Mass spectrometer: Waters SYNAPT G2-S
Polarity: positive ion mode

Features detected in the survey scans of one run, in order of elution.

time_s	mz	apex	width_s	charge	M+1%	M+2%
587	245.113	8.8e2	10	-	-	-
587	486.504	7.7e2	12	-	-	-
587	576.757	6.5e2	12	2	90	-
587	220.027	4.8e2	5	-	-	-
587	251.160	4.6e2	12	-	-	-
588	349.135	1.2e3	5	-	-	-
588	616.256	7.9e2	11	-	-	-
589	205.118	2.4e3	14	-	-	-
589	394.074	1.8e3	4	-	-	-
589	491.086	1.7e3	3	-	-	-
589	507.060	1.6e3	4	-	-	-
589	289.150	1.4e3	12	-	-	-
589	454.154	1.1e3	12	-	-	-
589	284.331	8.0e2	21	-	-	-
589	298.052	6.7e2	6	-	-	-
589	472.167	6.5e2	6	-	-	-
589	170.082	5.9e2	10	-	-	-
589	248.140	5.1e2	8	-	-	-
590	240.268	1.2e3	41	-	-	-
590	761.218	7.6e2	33	-	-	-
590	277.150	7.1e2	12	-	-	-
590	236.150	7.1e2	6	-	-	-
590	142.086	5.9e2	8	-	-	-
590	276.155	5.9e2	16	-	-	-
590	223.144	5.7e2	18	-	-	-
590	321.129	5.3e2	5	-	-	-
590	279.092	5.2e2	18	-	-	-
590	313.138	5.0e2	14	-	-	-
590	212.091	5.0e2	3	-	-	-
591	835.236	7.8e2	20	-	-	-
591	283.128	4.7e2	8	-	-	-
591	112.051	4.6e2	3	-	-	-
592	192.050	1.0e3	3	-	-	-
592	496.128	8.8e2	4	-	-	-
592	130.050	8.1e2	8	-	-	-
592	241.082	5.3e2	12	-	-	-
592	174.040	5.0e2	3	-	-	-
592	370.036	4.8e2	3	-	-	-
592	687.205	4.7e2	10	-	-	-
593	136.931	2.4e3	5	-	-	-
593	398.962	2.3e3	3	-	-	-
593	161.980	9.6e2	4	-	-	-
593	259.093	8.0e2	4	-	-	-
593	212.971	6.9e2	7	-	-	-
593	140.001	6.1e2	7	-	-	-
593	133.097	5.7e2	27	-	-	-
593	140.986	5.0e2	7	-	-	-
594	558.930	2.7e3	4	-	-	-
594	548.978	2.5e3	3	-	-	-
594	124.991	2.4e3	5	-	-	-
594	542.953	2.2e3	9	-	-	-
594	556.966	2.1e3	5	-	-	-
594	442.482	1.8e3	4	2	40	-
594	318.997	1.8e3	6	-	-	-
594	386.986	1.8e3	4	-	-	-
594	291.002	1.6e3	5	-	-	-
594	452.964	1.6e3	4	2	28	-
594	168.981	1.3e3	7	-	-	-
594	337.978	1.1e3	6	-	-	-
594	446.977	1.0e3	4	-	-	-
594	656.974	7.7e2	3	-	-	-
594	656.906	7.5e2	5	-	-	-
594	640.932	7.4e2	8	-	-	-
594	544.950	6.2e2	6	-	-	-
594	123.055	5.6e2	11	-	-	-
594	663.965	5.6e2	4	-	-	-
594	655.977	5.6e2	6	-	-	-
594	219.134	5.6e2	15	-	-	-
594	772.925	4.9e2	7	-	-	-
595	537.993	1.8e3	4	2	39	-
595	416.972	1.2e3	7	-	-	-
595	299.007	9.6e2	7	-	-	-
595	530.004	9.5e2	4	-	-	-
595	619.027	8.6e2	4	-	-	-
595	345.967	8.5e2	4	-	-	-
596	393.981	1.0e3	8	-	-	-
596	435.090	8.5e2	5	-	-	-
596	129.019	8.3e2	12	-	-	-
596	832.956	6.4e2	7	-	-	-
596	201.955	6.4e2	6	-	-	-
596	139.003	4.8e2	9	-	-	-
597	736.975	7.5e2	7	-	-	-
597	438.980	6.1e2	10	-	-	-
599	427.001	2.4e3	11	1	16	-
599	505.006	1.9e3	19	1	37	25
599	540.988	1.4e3	5	2	63	-
599	330.990	6.9e2	13	-	-	-
599	426.975	5.7e2	15	-	-	-
599	419.112	4.9e2	8	-	-	-
600	534.000	2.0e3	6	2	43	-
600	109.013	1.8e3	8	1	14	23
600	327.019	1.8e3	9	1	35	-
600	419.014	1.4e3	8	2	45	-
600	658.974	1.4e3	8	1	57	44
600	273.045	1.4e3	10	-	-	-
600	437.987	1.0e3	7	2	66	-
600	640.001	1.0e3	6	2	81	-
600	126.022	9.4e2	9	-	-	-
600	756.954	9.2e2	7	1	48	26
600	210.025	9.0e2	8	-	-	-
600	689.987	8.1e2	5	2	57	-
600	171.027	7.6e2	6	-	-	-
600	257.014	7.0e2	9	-	-	-
600	543.987	6.6e2	4	-	-	-
600	574.999	6.5e2	5	-	-	-
600	574.000	6.5e2	5	2	47	-
600	581.989	6.2e2	6	-	-	-
600	215.003	6.2e2	8	-	-	-
600	544.987	6.1e2	4	2	71	-
600	427.504	5.6e2	8	-	-	-
600	284.161	5.0e2	9	-	-	-
600	621.524	4.8e2	4	-	-	-
600	739.011	4.8e2	4	2	103	-
600	582.989	4.6e2	4	-	-	-
601	429.499	2.6e3	4	-	-	-
601	418.014	2.0e3	7	2	72	-
601	533.000	2.0e3	7	2	72	-
601	740.971	1.9e3	7	1	57	58
601	322.001	1.9e3	5	2	42	-
601	195.050	1.9e3	8	1	24	-
601	436.988	1.5e3	7	2	68	-
601	535.998	1.5e3	5	2	71	-
601	141.039	1.5e3	8	-	-	-
601	536.997	1.4e3	5	2	43	-
601	296.994	1.4e3	5	-	-	-
601	161.980	1.4e3	30	-	-	-
601	195.014	1.4e3	9	-	-	-
601	410.990	1.3e3	5	1	41	66
601	323.002	1.3e3	5	2	30	-
601	430.499	1.3e3	5	-	-	-
601	176.019	1.3e3	10	-	-	-
601	101.008	1.2e3	11	-	-	-
601	303.020	1.2e3	12	-	-	-
601	599.056	1.1e3	9	1	35	-
601	632.009	1.1e3	4	2	110	-
601	680.998	1.0e3	7	2	98	-
601	329.990	1.0e3	9	2	54	-
601	148.024	1.0e3	9	-	-	-
601	728.522	9.3e2	4	2	119	-
601	173.012	9.0e2	8	-	-	-
601	478.986	8.7e2	5	2	69	-
601	192.014	8.5e2	10	-	-	-
601	265.019	8.0e2	7	-	-	-
601	756.947	7.7e2	12	1	57	31
601	347.093	7.6e2	10	-	-	-
601	125.008	7.6e2	7	-	-	-
601	682.498	7.2e2	6	-	-	-
601	741.006	7.2e2	4	-	-	-
601	142.035	7.2e2	14	-	-	-
601	170.036	7.0e2	7	-	-	-
601	196.994	6.9e2	5	-	-	-
601	466.955	6.6e2	8	-	-	-
601	585.986	6.6e2	5	2	68	-
601	357.014	6.5e2	3	-	-	-
601	489.023	6.0e2	6	-	-	-
601	230.991	5.8e2	11	-	-	-
601	197.030	5.7e2	8	-	-	-
601	692.989	5.7e2	4	2	60	-
601	153.004	5.5e2	6	-	-	-
601	339.004	5.2e2	4	-	-	-
601	221.030	5.1e2	8	-	-	-
601	250.980	5.0e2	25	-	-	-
601	297.995	5.0e2	5	-	-	-
601	212.041	4.8e2	7	-	-	-
601	584.986	4.8e2	4	-	-	-
602	150.040	2.6e3	9	1	17	24
602	283.030	1.5e3	9	1	19	-
602	127.024	1.3e3	9	-	-	-
602	477.987	1.3e3	5	2	61	-
602	172.015	1.2e3	8	-	-	-
602	169.046	1.0e3	10	-	-	-
602	125.025	1.0e3	8	-	-	-
602	445.975	9.4e2	12	-	-	-
602	176.020	9.1e2	9	-	-	-
602	140.056	8.6e2	8	-	-	-
602	432.926	8.6e2	14	-	-	-
602	180.975	7.6e2	12	-	-	-
602	167.036	7.0e2	9	-	-	-
602	211.045	6.9e2	8	-	-	-
602	171.032	6.8e2	7	-	-	-
602	747.998	5.7e2	5	-	-	-
602	143.019	5.7e2	9	-	-	-
602	816.977	5.5e2	8	1	40	-
602	206.990	4.6e2	7	-	-	-
603	143.030	1.3e3	8	-	-	-
603	624.952	9.0e2	9	-	-	-
603	195.029	7.5e2	9	-	-	-
603	658.984	6.4e2	3	-	-	-
605	445.987	1.2e3	14	-	-	-
605	197.140	5.0e2	23	-	-	-
606	611.185	5.7e2	25	-	-	-
607	389.115	1.9e3	16	1	28	19
607	695.338	5.1e2	6	-	-	-
608	130.097	1.2e3	15	-	-	-
608	400.997	8.7e2	15	-	-	-
608	430.013	7.0e2	6	-	-	-
608	125.000	6.0e2	7	-	-	-
608	258.026	4.7e2	8	-	-	-
609	158.093	1.8e3	18	-	-	-
610	116.071	1.8e3	17	-	-	-
610	814.061	6.7e2	5	-	-	-
610	273.120	6.0e2	5	-	-	-
611	505.124	6.1e2	5	-	-	-
612	245.124	2.0e3	6	-	-	-
612	347.167	5.1e2	12	-	-	-
613	834.231	6.5e2	8	-	-	-
613	337.199	4.6e2	12	2	54	-
615	835.239	6.5e2	19	1	38	-
615	572.766	5.3e2	14	-	-	-
615	459.475	5.2e2	9	-	-	-
616	695.338	1.2e3	5	2	68	-
616	227.129	7.0e2	16	-	-	-
616	333.177	5.0e2	9	-	-	-
617	539.137	1.2e3	12	-	-	-
617	193.133	8.9e2	13	-	-	-
617	332.151	5.7e2	15	-	-	-
617	146.081	5.4e2	14	-	-	-
618	212.128	1.4e3	9	-	-	-
618	179.118	8.9e2	14	-	-	-
618	210.113	8.7e2	14	-	-	-
618	737.157	5.8e2	12	1	51	40
619	180.102	1.9e3	12	1	16	-
619	715.188	1.4e3	9	1	41	34
619	237.123	1.2e3	12	1	15	-
619	249.072	1.1e3	5	-	-	-
619	208.097	9.8e2	14	-	-	-
619	164.107	9.8e2	13	-	-	-
619	176.107	7.4e2	13	-	-	-
619	238.107	6.7e2	14	-	-	-
619	274.128	6.2e2	8	-	-	-
619	211.144	5.4e2	10	-	-	-
620	246.134	1.8e3	15	1	20	-
620	110.060	1.7e3	12	-	-	-
620	256.118	1.2e3	12	-	-	-
620	639.292	1.2e3	9	1	61	22
620	241.103	1.0e3	12	-	-	-
620	194.117	9.5e2	11	1	16	-
620	228.123	7.5e2	13	-	-	-
620	457.202	7.5e2	10	1	31	-
620	643.109	6.0e2	14	-	-	-
620	125.026	5.7e2	12	-	-	-
620	211.106	5.5e2	13	-	-	-
620	631.304	5.0e2	6	-	-	-
620	561.118	4.7e2	10	-	-	-
621	429.110	2.0e3	15	1	27	18
621	831.323	5.2e2	9	1	58	-
622	667.249	7.5e2	8	-	-	-
622	230.139	6.0e2	13	-	-	-
622	260.194	5.3e2	8	-	-	-
622	430.200	4.6e2	8	-	-	-
623	245.114	5.9e2	7	-	-	-
624	233.149	7.6e2	14	-	-	-
624	760.209	5.6e2	8	1	62	-
624	631.310	5.0e2	10	2	49	-
625	372.189	5.9e2	11	2	41	-
625	427.094	5.4e2	8	-	-	-
626	144.138	1.5e3	16	-	-	-
626	209.128	1.2e3	22	-	-	-
626	298.052	5.2e2	6	-	-	-
627	252.134	2.6e3	10	1	8	-
627	666.244	2.5e3	11	-	-	-
627	787.173	1.3e3	6	1	45	35
627	126.092	6.3e2	17	-	-	-
627	598.282	5.6e2	15	2	67	-
629	171.149	1.8e3	22	-	-	-
629	686.200	1.5e3	18	-	-	-
629	430.197	7.2e2	12	-	-	-
629	678.211	6.7e2	12	2	94	-
629	301.150	5.7e2	16	-	-	-
631	389.131	1.4e3	11	-	-	-
632	260.197	1.2e3	16	-	-	-
632	667.229	6.9e2	10	-	-	-
632	467.123	5.0e2	11	-	-	-
632	337.173	4.7e2	9	-	-	-
633	787.177	1.1e3	7	-	-	-
635	145.050	2.5e3	11	-	-	-
635	159.113	1.5e3	20	-	-	-
635	127.039	1.2e3	13	-	-	-
635	307.102	8.9e2	11	-	-	-
636	289.092	9.0e2	13	-	-	-
636	522.204	5.6e2	11	-	-	-
636	527.156	5.1e2	12	-	-	-
637	189.179	1.0e3	15	-	-	-
637	499.225	9.3e2	10	-	-	-
639	759.229	1.2e3	14	-	-	-
639	361.109	4.7e2	8	-	-	-
641	161.980	5.4e2	16	-	-	-
645	373.244	2.6e3	13	1	20	-
645	187.126	5.2e2	9	-	-	-
648	514.533	1.2e3	73	-	-	-
648	357.183	1.1e3	29	-	-	-
648	331.147	5.2e2	24	-	-	-
649	145.098	1.4e3	10	-	-	-
649	243.074	1.3e3	7	-	-	-
650	144.102	7.5e2	12	-	-	-
651	334.337	1.2e3	102	-	-	-
651	435.208	5.4e2	12	2	87	-
652	114.128	1.4e3	19	1	9	-
652	129.124	7.4e2	19	-	-	-
652	245.185	7.2e2	12	-	-	-
652	140.107	4.9e2	26	-	-	-
652	307.161	4.6e2	22	-	-	-
653	486.502	9.2e2	14	-	-	-
653	284.331	8.5e2	109	-	-	-
655	236.149	1.1e3	48	1	14	-
655	245.187	9.9e2	9	-	-	-
655	805.868	7.2e2	6	1	46	-
655	343.123	4.7e2	6	-	-	-
656	199.181	9.0e2	19	-	-	-
656	726.833	7.4e2	8	2	59	-
657	199.144	1.1e3	20	1	16	-
657	486.504	8.6e2	7	-	-	-
657	386.206	6.7e2	18	-	-	-
657	200.187	4.8e2	21	-	-	-
657	359.159	4.7e2	7	-	-	-
658	458.471	1.3e3	67	1	43	-
658	152.628	1.3e3	22	-	-	-
658	803.355	4.8e2	4	-	-	-
659	305.303	2.3e3	102	1	15	-
659	375.224	1.2e3	9	1	21	-
660	605.276	2.2e3	9	2	49	-
660	130.123	1.1e3	20	-	-	-
660	144.618	1.0e3	14	-	-	-
660	229.155	9.5e2	19	-	-	-
660	158.117	8.0e2	14	-	-	-
660	340.223	5.0e2	10	-	-	-
661	228.171	4.6e2	19	-	-	-
661	712.380	4.6e2	6	-	-	-
664	355.155	5.1e2	19	-	-	-
665	179.129	1.5e3	18	2	26	-
665	755.345	8.7e2	9	2	63	-
665	543.106	4.8e2	6	-	-	-
666	268.300	7.9e2	97	-	-	-
666	156.066	6.4e2	39	-	-	-
668	254.102	1.7e3	92	1	14	-
668	310.171	7.2e2	12	-	-	-
669	484.275	1.0e3	12	-	-	-
669	250.093	8.0e2	20	1	24	-
671	242.642	1.3e3	13	2	37	-
671	578.266	8.4e2	14	1	34	-
671	298.097	5.6e2	14	-	-	-
671	515.537	5.3e2	11	-	-	-
673	227.111	7.4e2	18	-	-	-
673	444.106	5.2e2	9	-	-	-
674	506.106	5.5e2	9	-	-	-
674	290.068	4.8e2	8	-	-	-
675	300.154	4.7e2	17	-	-	-
676	459.199	7.1e2	11	2	34	-
676	370.252	6.4e2	15	-	-	-
676	185.129	5.4e2	17	-	-	-
677	136.062	7.6e2	46	-	-	-
679	687.193	4.9e2	12	-	-	-
679	578.765	4.9e2	7	-	-	-
680	487.162	1.0e3	14	-	-	-
681	811.271	6.1e2	9	1	37	-
681	673.227	5.4e2	5	-	-	-
682	829.281	1.9e3	11	1	32	-
682	325.112	7.1e2	9	-	-	-
682	274.212	6.4e2	8	-	-	-
682	811.262	5.1e2	8	-	-	-
682	667.224	4.9e2	14	-	-	-
683	846.306	2.4e3	10	1	40	19
683	240.269	1.3e3	109	1	17	-
683	649.216	7.8e2	10	1	27	-
683	253.155	5.3e2	19	-	-	-
683	834.228	5.0e2	10	-	-	-
685	208.169	5.2e2	57	-	-	-
688	761.219	8.2e2	10	-	-	-
688	435.196	5.0e2	18	-	-	-
689	239.114	4.8e2	20	-	-	-
690	298.186	6.3e2	19	-	-	-
693	413.212	9.6e2	31	1	30	-
694	762.908	1.6e3	9	2	67	-
694	401.120	1.2e3	15	-	-	-
694	385.147	5.5e2	15	-	-	-
695	317.151	1.3e3	20	1	20	-
696	362.368	7.4e2	32	-	-	-
696	611.183	4.7e2	37	-	-	-
699	468.075	6.5e2	5	-	-	-
702	341.003	6.6e2	5	-	-	-
704	325.159	1.3e3	8	-	-	-
706	486.505	6.2e2	11	-	-	-
707	667.227	2.4e3	9	1	20	-
707	487.162	1.7e3	9	-	-	-
707	649.217	1.3e3	10	1	34	-
707	325.112	7.6e2	9	-	-	-
708	616.263	7.4e2	3	2	46	-
710	760.220	1.2e3	47	-	-	-
711	685.193	5.3e2	10	-	-	-
712	288.228	2.2e3	18	1	20	-
713	126.055	1.1e3	94	-	-	-
713	299.110	1.1e3	24	1	16	-
713	315.084	1.1e3	34	-	-	-
713	229.155	7.3e2	19	1	17	-
713	459.474	5.0e2	51	-	-	-
713	648.325	4.9e2	6	-	-	-
714	760.211	7.3e2	10	-	-	-
718	313.139	7.8e2	25	-	-	-
719	255.134	6.2e2	24	-	-	-
720	793.375	1.0e3	8	2	84	-
